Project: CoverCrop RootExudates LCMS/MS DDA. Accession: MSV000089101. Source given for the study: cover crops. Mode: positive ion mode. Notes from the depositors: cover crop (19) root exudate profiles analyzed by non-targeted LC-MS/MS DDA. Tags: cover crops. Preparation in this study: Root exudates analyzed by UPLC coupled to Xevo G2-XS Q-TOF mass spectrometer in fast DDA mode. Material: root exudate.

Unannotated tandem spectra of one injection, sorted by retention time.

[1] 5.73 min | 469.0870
mzs: [89.062, 114.094, 133.084, 134.071, 147.121, 149.027, 174.120, 187.149, 193.056, 237.079, 285.126, 309.277, 311.038, 451.305]
intensities: [24, 13, 19, 23, 13, 23, 15, 10, 19, 100, 11, 14, 16, 12]

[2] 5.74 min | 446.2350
mzs: [103.076, 114.090, 147.101, 165.146, 182.159, 196.183, 225.157, 233.145, 243.085, 251.091, 321.119, 374.074, 429.279, 446.230]
intensities: [75, 40, 42, 51, 43, 100, 43, 66, 42, 46, 45, 59, 49, 44]

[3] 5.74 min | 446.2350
mzs: [103.078, 133.095, 137.111, 208.069, 220.192, 235.147, 251.104, 268.201, 327.120, 341.245, 354.246, 367.789, 406.196, 433.247]
intensities: [100, 64, 69, 98, 98, 67, 97, 67, 70, 98, 72, 59, 75, 61]

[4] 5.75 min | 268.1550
mzs: [100.113, 105.071, 105.080, 107.071, 120.080, 122.098, 123.081, 130.064, 133.068, 147.092, 151.074, 250.151, 250.163, 251.156]
intensities: [15, 45, 12, 16, 28, 71, 100, 16, 13, 52, 34, 19, 24, 15]

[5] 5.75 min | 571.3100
mzs: [89.059, 114.094, 133.084, 133.097, 144.076, 166.084, 177.106, 177.117, 221.147, 323.149, 349.262, 438.269, 523.288, 571.307]
intensities: [77, 42, 48, 61, 100, 33, 31, 49, 43, 29, 28, 44, 30, 46]

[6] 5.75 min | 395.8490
mzs: [89.065, 100.043, 123.084, 196.170, 207.069, 222.095, 247.160, 249.148, 314.190, 336.145, 344.136, 351.231, 355.720, 378.201]
intensities: [62, 67, 100, 67, 88, 62, 67, 80, 62, 77, 80, 69, 69, 70]

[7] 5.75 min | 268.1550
mzs: [83.088, 95.085, 100.112, 105.070, 120.081, 122.094, 123.082, 133.064, 140.107, 147.089, 147.098, 151.074, 223.129, 250.158]
intensities: [8, 13, 12, 28, 12, 21, 100, 10, 9, 19, 11, 30, 9, 28]

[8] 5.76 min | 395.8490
mzs: [93.076, 94.053, 100.118, 137.040, 182.154, 235.137, 250.072, 272.195, 279.215, 315.192, 319.160, 337.158, 366.267, 391.137]
intensities: [70, 56, 100, 58, 58, 80, 70, 77, 60, 98, 66, 76, 60, 84]

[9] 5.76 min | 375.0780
mzs: [111.043, 128.043, 149.014, 149.021, 149.029, 150.029, 207.066, 212.066, 226.189, 229.049, 229.056, 230.052, 240.105, 294.206]
intensities: [9, 9, 9, 42, 46, 15, 100, 9, 10, 40, 15, 10, 17, 16]

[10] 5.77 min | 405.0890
mzs: [149.025, 149.136, 189.063, 201.177, 207.065, 208.067, 208.179, 213.048, 228.167, 265.106, 266.115, 301.052, 306.149, 346.212]
intensities: [34, 8, 12, 14, 98, 18, 8, 9, 7, 100, 20, 17, 8, 8]

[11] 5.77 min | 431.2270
mzs: [89.060, 95.090, 113.109, 114.094, 213.205, 265.114, 297.201, 303.133, 330.189, 346.127, 372.162, 393.226, 414.283, 431.226]
intensities: [10, 8, 4, 7, 6, 7, 10, 5, 4, 4, 4, 11, 4, 100]

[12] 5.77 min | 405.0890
mzs: [114.099, 149.023, 149.036, 203.019, 207.068, 265.105, 265.116, 266.113, 266.122, 271.125, 296.179, 347.162, 387.200, 388.287]
intensities: [28, 16, 14, 9, 100, 45, 35, 9, 13, 11, 10, 9, 10, 10]

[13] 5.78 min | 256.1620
mzs: [83.085, 93.067, 93.076, 95.091, 108.084, 110.095, 110.102, 111.082, 122.064, 128.108, 138.093, 139.077, 139.092, 238.158]
intensities: [16, 9, 16, 11, 6, 35, 22, 22, 7, 11, 100, 17, 7, 11]

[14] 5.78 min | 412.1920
mzs: [114.091, 114.105, 149.024, 149.032, 207.057, 207.069, 213.129, 225.100, 232.097, 239.180, 292.101, 315.238, 321.065, 347.183]
intensities: [33, 46, 100, 78, 67, 49, 31, 34, 31, 35, 43, 31, 48, 36]

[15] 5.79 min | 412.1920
mzs: [100.118, 112.112, 149.025, 149.093, 158.120, 207.067, 209.168, 217.151, 224.151, 240.094, 275.119, 276.745, 357.164, 377.226]
intensities: [37, 27, 100, 22, 30, 97, 28, 27, 30, 38, 26, 35, 35, 27]

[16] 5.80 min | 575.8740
mzs: [87.045, 133.088, 182.117, 229.047, 251.118, 357.099, 367.664, 380.456, 486.372, 495.059, 509.349, 509.848, 523.107, 566.391]
intensities: [44, 100, 51, 43, 73, 62, 46, 52, 53, 55, 66, 47, 47, 54]

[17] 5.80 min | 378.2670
mzs: [91.054, 107.050, 114.092, 119.049, 163.153, 167.156, 167.169, 225.096, 280.134, 286.236, 286.251, 287.250, 297.173, 318.280]
intensities: [26, 18, 21, 15, 17, 70, 22, 25, 14, 100, 13, 21, 20, 19]

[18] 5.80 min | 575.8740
mzs: [87.049, 149.028, 221.139, 266.112, 276.725, 284.160, 341.249, 356.092, 363.121, 365.230, 369.306, 421.368, 453.180, 502.264]
intensities: [98, 75, 64, 61, 81, 93, 64, 71, 76, 100, 92, 85, 61, 78]

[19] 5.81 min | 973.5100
mzs: [453.338, 471.335, 471.358, 489.358, 647.380, 665.388, 666.387, 666.410, 827.420, 853.328, 930.443, 935.215, 967.718, 973.513]
intensities: [20, 18, 11, 22, 25, 100, 59, 15, 16, 11, 22, 10, 10, 16]

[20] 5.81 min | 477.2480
mzs: [155.038, 205.055, 263.095, 265.100, 265.111, 268.223, 311.080, 333.196, 377.116, 384.192, 396.207, 435.197, 443.336, 459.228]
intensities: [19, 21, 100, 48, 62, 28, 21, 29, 25, 21, 21, 32, 21, 25]

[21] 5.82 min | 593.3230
mzs: [89.060, 133.089, 144.073, 166.089, 177.117, 177.124, 221.141, 243.139, 305.152, 337.224, 409.218, 536.244, 537.267, 593.327]
intensities: [49, 74, 44, 18, 14, 15, 23, 15, 16, 18, 16, 30, 19, 100]

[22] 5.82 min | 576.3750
mzs: [133.084, 155.126, 173.214, 243.098, 269.207, 275.140, 277.146, 322.253, 355.085, 363.973, 450.370, 473.367, 518.216, 541.205]
intensities: [78, 56, 58, 44, 39, 60, 41, 100, 45, 52, 49, 70, 41, 46]

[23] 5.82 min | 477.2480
mzs: [149.097, 265.103, 265.115, 283.212, 285.179, 303.176, 342.239, 349.035, 349.091, 381.197, 395.256, 406.243, 411.253, 419.260]
intensities: [10, 48, 100, 13, 13, 11, 13, 31, 14, 18, 12, 11, 19, 15]

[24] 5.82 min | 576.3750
mzs: [133.084, 221.145, 241.120, 268.222, 284.173, 300.153, 321.190, 380.102, 427.796, 466.676, 477.324, 491.179, 558.317, 559.281]
intensities: [42, 29, 40, 34, 33, 34, 28, 33, 100, 48, 29, 29, 33, 49]

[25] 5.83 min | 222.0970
mzs: [106.067, 165.070, 179.084, 191.070, 195.106, 206.096, 207.104, 208.107, 220.114]
intensities: [5, 6, 5, 4, 4, 17, 100, 12, 14]

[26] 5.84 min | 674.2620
mzs: [345.114, 355.122, 460.151, 460.179, 486.220, 511.190, 519.804, 550.177, 575.199, 585.741, 621.398, 638.972, 643.805, 657.193]
intensities: [88, 52, 83, 46, 54, 100, 55, 57, 58, 55, 65, 100, 68, 48]

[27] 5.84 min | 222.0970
mzs: [106.066, 151.039, 165.071, 166.076, 178.044, 178.053, 179.045, 179.083, 195.107, 205.088, 206.099, 207.105, 208.104, 220.116]
intensities: [8, 4, 16, 4, 5, 5, 4, 7, 7, 4, 19, 100, 9, 12]

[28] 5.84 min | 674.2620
mzs: [121.105, 139.078, 381.076, 408.156, 433.157, 460.258, 480.159, 565.668, 593.259, 594.155, 597.061, 631.258, 639.410, 669.156]
intensities: [51, 46, 46, 55, 46, 44, 45, 53, 57, 67, 100, 78, 45, 70]

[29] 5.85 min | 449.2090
mzs: [114.092, 123.079, 153.062, 207.066, 265.243, 283.116, 286.114, 322.168, 351.040, 354.279, 403.219, 431.218, 433.263, 449.213]
intensities: [39, 28, 57, 85, 38, 51, 36, 39, 32, 30, 39, 31, 31, 100]

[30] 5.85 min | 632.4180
mzs: [131.079, 179.085, 188.102, 281.100, 323.139, 446.271, 503.262, 525.384, 537.258, 547.642, 589.422, 605.225, 611.860, 616.251]
intensities: [100, 43, 46, 51, 71, 39, 57, 40, 43, 40, 52, 44, 66, 51]

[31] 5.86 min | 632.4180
mzs: [268.219, 295.989, 350.709, 356.177, 368.108, 407.154, 416.805, 430.244, 452.269, 453.131, 488.381, 543.233, 586.181, 604.435]
intensities: [32, 54, 39, 44, 27, 44, 30, 27, 27, 40, 36, 100, 31, 48]

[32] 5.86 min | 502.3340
mzs: [87.044, 87.049, 133.086, 147.108, 161.117, 186.103, 205.144, 271.086, 285.136, 330.770, 347.115, 360.234, 379.806, 457.335]
intensities: [44, 58, 53, 100, 38, 59, 37, 38, 52, 68, 38, 37, 41, 94]

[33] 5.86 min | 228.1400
mzs: [170.102, 171.106, 184.111, 184.120, 185.119, 186.123, 198.126, 199.137, 200.132, 200.144, 212.146, 213.151, 213.161, 214.160]
intensities: [3, 10, 15, 8, 12, 4, 11, 100, 5, 10, 8, 24, 8, 2]

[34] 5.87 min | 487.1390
mzs: [247.073, 276.144, 277.094, 283.089, 293.084, 307.100, 337.109, 367.123, 397.128, 397.146, 427.145, 427.168, 457.155, 458.155]
intensities: [13, 14, 17, 12, 12, 52, 60, 74, 67, 49, 92, 16, 100, 15]

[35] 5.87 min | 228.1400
mzs: [100.957, 170.097, 171.100, 171.112, 184.113, 185.120, 186.138, 198.128, 199.137, 200.140, 212.142, 213.151, 214.147, 226.180]
intensities: [2, 3, 4, 2, 14, 17, 2, 10, 100, 8, 2, 22, 2, 2]

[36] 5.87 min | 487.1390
mzs: [214.150, 217.060, 217.070, 247.080, 277.092, 307.096, 337.114, 367.124, 397.134, 427.143, 428.142, 457.156, 457.177, 458.159]
intensities: [11, 8, 11, 11, 37, 35, 47, 92, 85, 100, 11, 87, 11, 12]

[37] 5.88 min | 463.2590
mzs: [195.043, 207.071, 212.166, 229.056, 265.105, 271.138, 274.158, 329.183, 345.719, 357.124, 359.016, 360.124, 362.869, 375.095]
intensities: [58, 63, 60, 59, 92, 50, 52, 100, 60, 40, 45, 41, 38, 40]

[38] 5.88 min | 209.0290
mzs: [84.960, 127.871, 144.093, 151.051, 152.061, 153.058, 153.070, 165.072, 168.089, 179.098, 180.094, 191.078, 194.092, 195.105]
intensities: [26, 8, 11, 17, 100, 12, 74, 8, 8, 11, 16, 6, 8, 90]

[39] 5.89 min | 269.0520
mzs: [117.073, 121.029, 147.099, 149.022, 149.029, 150.022, 150.033, 168.971, 197.091, 224.120, 226.130, 228.135, 241.145, 252.175]
intensities: [4, 67, 7, 100, 61, 5, 8, 4, 5, 7, 5, 3, 4, 40]

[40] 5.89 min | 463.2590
mzs: [123.087, 149.018, 166.053, 178.138, 198.191, 211.120, 235.091, 293.177, 345.138, 368.266, 375.107, 428.298, 445.175, 447.193]
intensities: [53, 52, 48, 100, 65, 91, 52, 93, 54, 53, 65, 77, 47, 55]

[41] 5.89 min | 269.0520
mzs: [85.065, 121.024, 121.031, 123.105, 135.084, 149.025, 150.022, 157.104, 188.153, 189.084, 197.056, 252.176, 253.049, 254.059]
intensities: [7, 14, 43, 6, 6, 100, 8, 5, 5, 6, 5, 47, 6, 5]

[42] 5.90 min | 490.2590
mzs: [89.061, 101.089, 132.068, 133.088, 158.117, 173.101, 191.079, 207.073, 313.779, 358.235, 384.231, 392.232, 472.240, 490.253]
intensities: [22, 49, 26, 22, 22, 28, 29, 35, 21, 21, 25, 70, 28, 100]

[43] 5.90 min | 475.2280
mzs: [215.048, 219.075, 225.111, 243.166, 263.094, 322.248, 328.156, 335.114, 352.265, 361.202, 367.093, 367.960, 377.180, 467.220]
intensities: [53, 61, 78, 53, 59, 58, 60, 55, 73, 90, 61, 100, 58, 55]

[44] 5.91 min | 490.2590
mzs: [101.116, 107.053, 114.095, 208.105, 277.067, 313.257, 362.178, 389.228, 437.251, 447.164, 464.780, 472.264, 473.213, 490.260]
intensities: [14, 18, 21, 16, 19, 18, 27, 20, 16, 14, 17, 23, 21, 100]

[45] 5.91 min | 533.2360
mzs: [114.088, 121.069, 159.154, 211.003, 266.213, 331.122, 389.143, 417.314, 452.135, 462.999, 482.365, 492.181, 499.296, 510.257]
intensities: [100, 83, 85, 65, 72, 72, 83, 61, 83, 69, 72, 67, 59, 85]

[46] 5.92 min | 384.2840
mzs: [100.113, 100.121, 165.094, 166.122, 184.169, 196.176, 201.197, 209.166, 265.224, 266.208, 266.221, 271.165, 283.240, 300.273]
intensities: [79, 16, 23, 26, 71, 17, 100, 14, 44, 35, 41, 15, 24, 24]

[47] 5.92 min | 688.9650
mzs: [114.090, 184.089, 274.188, 346.190, 443.223, 532.241, 555.328, 581.783, 588.026, 623.488, 647.190, 653.439, 670.892, 672.359]
intensities: [48, 57, 35, 35, 31, 40, 38, 33, 35, 58, 43, 45, 51, 100]

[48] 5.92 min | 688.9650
mzs: [99.081, 152.087, 294.098, 338.219, 458.193, 495.191, 526.360, 531.716, 647.873, 651.286, 656.838, 657.760, 680.440, 681.237]
intensities: [45, 99, 58, 75, 45, 54, 53, 57, 100, 46, 43, 45, 66, 55]

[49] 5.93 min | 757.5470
mzs: [87.047, 102.066, 133.091, 145.028, 199.107, 283.077, 400.194, 507.346, 573.145, 594.020, 598.361, 618.207, 744.003, 757.554]
intensities: [2, 1, 1, 1, 1, 2, 1, 2, 2, 1, 1, 1, 1, 100]

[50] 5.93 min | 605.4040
mzs: [85.072, 114.094, 178.118, 253.098, 297.109, 388.132, 500.298, 551.743, 555.403, 562.408, 583.285, 583.388, 591.950, 605.410]
intensities: [4, 4, 7, 4, 4, 5, 6, 4, 4, 7, 5, 5, 4, 100]

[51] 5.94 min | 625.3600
mzs: [102.066, 103.047, 133.087, 184.073, 188.145, 263.095, 335.155, 339.280, 351.183, 420.808, 520.196, 580.297, 596.233, 617.683]
intensities: [36, 28, 100, 41, 31, 30, 52, 43, 36, 51, 39, 32, 32, 29]

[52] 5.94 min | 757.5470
mzs: [231.004, 236.786, 239.123, 410.313, 465.037, 503.218, 517.182, 547.280, 554.198, 556.709, 577.315, 597.231, 607.248, 713.268]
intensities: [66, 66, 55, 56, 59, 100, 55, 53, 98, 69, 58, 91, 84, 61]

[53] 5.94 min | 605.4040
mzs: [115.089, 119.068, 228.172, 229.146, 268.722, 311.761, 399.659, 457.292, 488.350, 520.703, 560.120, 562.283, 588.457, 597.869]
intensities: [23, 24, 37, 34, 31, 34, 34, 25, 29, 26, 33, 28, 100, 26]

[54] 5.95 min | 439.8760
mzs: [114.094, 149.022, 149.028, 169.000, 170.103, 198.143, 202.175, 225.109, 231.102, 253.201, 295.768, 309.228, 395.077, 405.154]
intensities: [82, 56, 54, 68, 78, 55, 95, 52, 56, 68, 94, 94, 100, 83]

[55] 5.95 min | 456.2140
mzs: [138.105, 195.153, 213.094, 215.140, 225.096, 244.201, 245.096, 266.097, 282.213, 309.260, 357.221, 438.227, 438.316, 451.744]
intensities: [34, 58, 38, 87, 100, 56, 40, 58, 36, 37, 36, 54, 35, 36]

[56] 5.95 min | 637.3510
mzs: [89.060, 133.089, 144.080, 166.090, 210.113, 221.144, 402.961, 447.055, 481.227, 520.418, 547.897, 564.311, 608.212, 637.358]
intensities: [54, 60, 66, 79, 33, 56, 35, 30, 39, 29, 36, 29, 35, 100]

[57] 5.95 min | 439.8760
mzs: [100.077, 133.096, 168.106, 199.077, 214.047, 215.110, 254.087, 268.216, 296.251, 297.149, 305.125, 305.979, 334.231, 354.184]
intensities: [44, 98, 47, 46, 68, 44, 47, 74, 45, 41, 45, 41, 100, 42]

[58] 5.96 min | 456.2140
mzs: [100.111, 107.046, 197.111, 247.227, 256.104, 277.103, 288.159, 319.133, 350.225, 351.241, 381.303, 401.084, 426.210, 456.209]
intensities: [35, 65, 100, 34, 41, 30, 41, 75, 32, 32, 44, 69, 32, 72]

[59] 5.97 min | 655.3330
mzs: [179.127, 312.163, 325.261, 349.175, 386.224, 399.308, 449.312, 518.219, 521.167, 526.767, 546.240, 592.952, 610.413, 616.335]
intensities: [57, 59, 65, 57, 53, 48, 86, 42, 54, 94, 46, 100, 59, 54]

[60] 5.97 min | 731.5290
mzs: [215.072, 271.064, 357.131, 405.223, 505.220, 566.071, 572.296, 583.320, 630.253, 684.126, 710.404, 713.285, 716.478, 717.474]
intensities: [67, 85, 69, 65, 65, 71, 67, 100, 62, 71, 88, 90, 81, 65]

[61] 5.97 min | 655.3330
mzs: [112.110, 149.029, 207.066, 346.150, 375.159, 396.208, 397.311, 412.339, 425.308, 468.182, 506.184, 611.312, 633.906, 655.338]
intensities: [9, 9, 11, 7, 8, 8, 11, 8, 7, 10, 11, 15, 8, 100]

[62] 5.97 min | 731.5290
mzs: [304.145, 353.176, 507.231, 553.766, 561.302, 564.228, 578.702, 616.683, 631.176, 632.407, 660.128, 675.061, 715.165, 731.535]
intensities: [3, 5, 3, 5, 3, 3, 3, 2, 3, 2, 2, 2, 2, 100]

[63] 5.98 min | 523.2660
mzs: [111.049, 114.090, 245.116, 251.168, 255.178, 288.094, 306.971, 340.269, 373.367, 380.150, 394.178, 451.270, 505.376, 506.150]
intensities: [58, 74, 58, 61, 72, 100, 72, 54, 52, 67, 52, 57, 65, 75]

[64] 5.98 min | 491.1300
mzs: [193.057, 215.088, 252.137, 277.070, 277.098, 278.062, 285.084, 285.108, 317.101, 362.183, 371.068, 401.332, 428.171, 474.164]
intensities: [24, 30, 24, 100, 24, 19, 25, 43, 40, 19, 24, 27, 20, 20]

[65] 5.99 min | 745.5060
mzs: [117.027, 133.082, 282.178, 317.675, 356.190, 371.086, 481.339, 567.298, 590.195, 649.248, 677.013, 711.269, 718.842, 745.514]
intensities: [2, 1, 1, 1, 2, 1, 2, 1, 2, 1, 3, 1, 2, 100]

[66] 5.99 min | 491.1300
mzs: [129.055, 149.021, 182.057, 229.073, 277.070, 278.072, 285.092, 285.106, 295.122, 317.101, 433.107, 444.359, 460.246, 473.288]
intensities: [25, 15, 12, 11, 100, 13, 13, 14, 26, 23, 16, 13, 12, 14]

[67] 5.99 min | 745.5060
mzs: [112.085, 201.116, 221.083, 279.068, 396.265, 426.265, 449.254, 493.237, 539.367, 575.285, 611.092, 718.091, 725.138, 727.263]
intensities: [82, 100, 80, 73, 87, 78, 71, 76, 73, 71, 78, 76, 84, 73]

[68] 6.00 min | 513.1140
mzs: [89.060, 99.047, 117.061, 133.084, 177.118, 193.107, 285.126, 287.095, 288.144, 352.195, 384.116, 395.306, 432.263, 496.243]
intensities: [39, 100, 43, 52, 34, 25, 42, 30, 26, 28, 28, 35, 38, 28]

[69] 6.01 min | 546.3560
mzs: [59.057, 84.083, 89.057, 103.080, 132.065, 133.083, 147.103, 191.083, 205.156, 213.099, 228.109, 505.304, 511.270, 540.947]
intensities: [46, 40, 62, 58, 49, 35, 95, 54, 41, 52, 63, 100, 45, 41]

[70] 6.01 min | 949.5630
mzs: [446.049, 601.389, 744.769, 768.366, 783.170, 785.074, 819.860, 847.453, 894.458, 918.916, 932.207, 932.237, 932.601, 949.564]
intensities: [3, 6, 3, 3, 3, 4, 3, 3, 3, 3, 5, 3, 4, 100]

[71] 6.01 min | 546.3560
mzs: [84.086, 107.050, 117.101, 133.088, 133.096, 144.107, 207.072, 249.169, 318.672, 325.236, 339.689, 436.222, 452.336, 490.361]
intensities: [100, 81, 91, 46, 60, 52, 47, 61, 49, 67, 48, 53, 53, 60]

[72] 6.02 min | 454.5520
mzs: [100.114, 105.074, 112.107, 134.113, 156.067, 175.044, 209.078, 213.103, 251.136, 303.018, 323.220, 327.139, 381.359, 419.187]
intensities: [66, 66, 69, 66, 75, 70, 78, 83, 100, 64, 75, 78, 72, 92]

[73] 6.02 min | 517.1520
mzs: [277.095, 307.088, 307.103, 337.111, 337.121, 367.118, 367.140, 396.663, 397.130, 427.148, 457.154, 458.155, 487.166, 488.169]
intensities: [15, 9, 24, 24, 8, 36, 13, 11, 52, 56, 100, 18, 82, 27]

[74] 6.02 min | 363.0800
mzs: [99.018, 107.050, 121.031, 133.028, 149.026, 150.024, 150.033, 189.057, 190.086, 207.059, 207.069, 245.165, 247.139, 323.156]
intensities: [4, 4, 6, 5, 100, 5, 5, 15, 5, 10, 12, 5, 10, 7]

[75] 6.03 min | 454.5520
mzs: [111.050, 113.045, 190.062, 196.173, 199.113, 209.081, 210.080, 210.095, 231.178, 265.113, 325.163, 369.309, 373.172, 382.144]
intensities: [32, 49, 57, 35, 31, 89, 100, 33, 31, 46, 39, 33, 37, 31]

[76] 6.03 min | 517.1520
mzs: [307.102, 307.343, 337.101, 337.114, 367.119, 367.137, 397.131, 427.141, 427.165, 457.136, 457.152, 457.174, 481.087, 487.167]
intensities: [9, 10, 9, 24, 12, 9, 28, 67, 24, 16, 50, 15, 9, 100]

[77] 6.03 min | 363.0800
mzs: [112.115, 121.028, 133.031, 133.065, 149.024, 150.029, 189.053, 189.061, 207.064, 207.075, 221.087, 270.090, 317.179, 328.070]
intensities: [4, 7, 3, 4, 100, 10, 12, 8, 29, 13, 3, 6, 4, 5]

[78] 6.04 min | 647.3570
mzs: [141.017, 369.155, 435.326, 436.323, 453.338, 454.335, 454.363, 471.352, 472.355, 552.702, 629.161, 629.372, 630.387, 647.360]
intensities: [3, 4, 33, 6, 100, 18, 5, 10, 4, 3, 3, 7, 4, 28]

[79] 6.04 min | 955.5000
mzs: [435.328, 453.338, 454.338, 454.357, 471.347, 471.376, 472.353, 611.360, 617.408, 629.348, 629.373, 630.359, 647.381, 648.389]
intensities: [8, 100, 15, 7, 38, 4, 8, 6, 3, 3, 11, 4, 27, 8]

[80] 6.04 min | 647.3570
mzs: [405.227, 406.333, 423.328, 435.325, 436.338, 453.339, 453.366, 454.344, 460.364, 471.348, 541.278, 578.364, 611.365, 647.357]
intensities: [5, 6, 3, 28, 3, 100, 9, 30, 4, 10, 4, 4, 4, 12]

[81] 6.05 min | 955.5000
mzs: [435.327, 453.337, 454.342, 471.349, 472.344, 472.362, 611.347, 611.367, 629.356, 629.381, 630.373, 647.377, 647.406, 648.381]
intensities: [9, 100, 25, 61, 12, 4, 3, 3, 9, 15, 9, 30, 4, 5]

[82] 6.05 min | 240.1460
mzs: [81.069, 158.155, 171.107, 184.111, 196.116, 197.121, 198.123, 198.131, 210.128, 210.142, 211.135, 224.145, 225.149, 225.163]
intensities: [15, 37, 11, 16, 66, 49, 11, 20, 100, 16, 60, 71, 66, 17]

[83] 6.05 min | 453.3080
mzs: [114.095, 135.086, 171.069, 173.137, 175.150, 192.144, 209.080, 218.047, 265.108, 413.234, 417.313, 435.326, 436.218, 436.330]
intensities: [24, 22, 21, 23, 47, 20, 50, 26, 36, 21, 22, 100, 47, 37]

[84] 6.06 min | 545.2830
mzs: [89.060, 105.090, 133.088, 147.102, 187.070, 245.124, 266.176, 267.176, 301.707, 352.152, 416.221, 436.063, 485.234, 509.602]
intensities: [50, 55, 72, 90, 67, 68, 100, 89, 57, 55, 62, 54, 77, 88]

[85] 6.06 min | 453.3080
mzs: [119.087, 175.148, 175.156, 209.075, 209.086, 213.078, 261.181, 265.108, 271.211, 336.115, 418.191, 423.312, 423.330, 435.336]
intensities: [41, 25, 25, 26, 77, 26, 35, 52, 46, 26, 40, 30, 24, 100]

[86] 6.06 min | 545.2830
mzs: [133.081, 133.094, 146.064, 147.103, 149.105, 151.048, 220.124, 322.069, 327.138, 349.241, 371.992, 388.254, 478.745, 527.249]
intensities: [36, 31, 33, 100, 30, 31, 30, 31, 62, 43, 31, 39, 31, 28]

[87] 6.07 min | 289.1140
mzs: [105.070, 121.037, 127.059, 133.064, 145.066, 161.061, 162.059, 173.062, 174.066, 187.076, 208.129, 208.138, 271.218, 272.237]
intensities: [6, 3, 6, 4, 5, 100, 3, 24, 5, 19, 6, 9, 3, 6]

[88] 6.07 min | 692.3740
mzs: [434.213, 501.323]
intensities: [59, 100]

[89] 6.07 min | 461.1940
mzs: [109.110, 115.102, 141.081, 149.029, 221.141, 227.140, 250.151, 277.223, 278.198, 345.249, 362.216, 380.143, 403.205, 444.277]
intensities: [69, 49, 63, 85, 51, 73, 55, 67, 64, 54, 61, 80, 100, 71]

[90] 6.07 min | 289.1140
mzs: [133.068, 145.067, 161.062, 162.060, 162.067, 173.063, 175.126, 187.076, 187.089, 208.134, 208.147, 230.200, 271.233, 272.233]
intensities: [7, 7, 100, 3, 3, 30, 4, 25, 5, 14, 4, 4, 4, 4]

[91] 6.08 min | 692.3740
mzs: [188.105, 463.305, 480.052, 595.333, 605.198, 675.843, 683.486]
intensities: [76, 78, 87, 76, 100, 85, 79]
